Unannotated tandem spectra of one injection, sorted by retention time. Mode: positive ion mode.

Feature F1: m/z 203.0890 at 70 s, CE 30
mz,intensity
86.097,1
203.089,100

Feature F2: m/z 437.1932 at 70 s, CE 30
mz,intensity
303.120,2
437.194,100

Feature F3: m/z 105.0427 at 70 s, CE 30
mz,intensity
59.069,100
63.899,100

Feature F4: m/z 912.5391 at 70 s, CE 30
mz,intensity
136.062,99
250.094,100

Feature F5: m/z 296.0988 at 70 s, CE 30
mz,intensity
136.062,100
296.099,5

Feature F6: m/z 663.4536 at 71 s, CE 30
mz,intensity
57.071,3
383.141,9
439.204,46
495.266,100
551.329,13

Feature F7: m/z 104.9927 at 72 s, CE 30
mz,intensity
66.048,78
85.887,100
103.054,91

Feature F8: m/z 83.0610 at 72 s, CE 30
mz,intensity
55.055,1
56.050,3
83.061,100

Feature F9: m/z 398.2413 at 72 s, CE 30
mz,intensity
398.242,100
398.435,1

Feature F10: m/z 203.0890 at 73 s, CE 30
mz,intensity
72.082,1
203.089,100

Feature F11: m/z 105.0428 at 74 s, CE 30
mz,intensity
66.083,76
100.870,100

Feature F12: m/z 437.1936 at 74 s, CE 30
mz,intensity
303.120,2
437.194,100

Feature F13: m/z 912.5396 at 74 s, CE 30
mz,intensity
136.062,100
250.094,100

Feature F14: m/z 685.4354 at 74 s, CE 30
mz,intensity
670.410,1
685.436,100

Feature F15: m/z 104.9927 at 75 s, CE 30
mz,intensity
54.580,87
54.890,96
55.231,89
59.012,100

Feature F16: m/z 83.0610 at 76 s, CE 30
mz,intensity
55.055,1
56.050,4
83.061,100

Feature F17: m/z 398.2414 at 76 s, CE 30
mz,intensity
398.242,100
398.436,1

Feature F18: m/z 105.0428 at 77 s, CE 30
mz,intensity
56.970,81
64.060,73
66.985,74
105.045,100

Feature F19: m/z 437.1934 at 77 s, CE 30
mz,intensity
303.120,2
437.194,100

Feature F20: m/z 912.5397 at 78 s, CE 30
mz,intensity
136.062,100
250.094,100

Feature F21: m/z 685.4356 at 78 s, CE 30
mz,intensity
685.436,100

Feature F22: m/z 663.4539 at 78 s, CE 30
mz,intensity
57.071,3
383.141,9
439.203,46
495.266,100
551.329,13

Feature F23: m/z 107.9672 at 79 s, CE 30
mz,intensity
81.045,100
93.058,3

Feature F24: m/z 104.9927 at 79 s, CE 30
mz,intensity
63.934,46
79.055,100
79.067,50
85.886,58
89.125,66

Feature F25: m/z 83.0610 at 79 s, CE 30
mz,intensity
55.055,1
56.050,4
83.061,100

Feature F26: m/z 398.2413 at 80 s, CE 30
mz,intensity
398.242,100
398.436,1

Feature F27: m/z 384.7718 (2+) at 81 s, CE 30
mz,intensity
62.061,9
81.070,9
102.092,100
123.117,30
128.107,5
184.170,18
193.139,22
202.107,28
234.178,24
284.186,16
302.196,8
314.712,6
334.728,40
335.229,9
384.772,31
485.286,24
585.375,33
586.378,6

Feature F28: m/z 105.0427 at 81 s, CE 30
mz,intensity
83.866,100
85.919,88
91.097,86
91.913,91

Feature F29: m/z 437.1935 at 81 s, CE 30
mz,intensity
303.120,3
437.194,100

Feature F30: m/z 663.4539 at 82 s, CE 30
mz,intensity
57.071,3
383.141,9
439.204,45
495.266,100
551.329,13

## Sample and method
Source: Mus musculus
Acquired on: Thermo Q Exactive HF-X Orbitrap
Treatment: fasting 18 h
Extract: acetonitrile/methanol/water 4/4/2
Material: Liver
Method: HILIC positive mode
Genotype: hepatic Pptc7 knockout
Data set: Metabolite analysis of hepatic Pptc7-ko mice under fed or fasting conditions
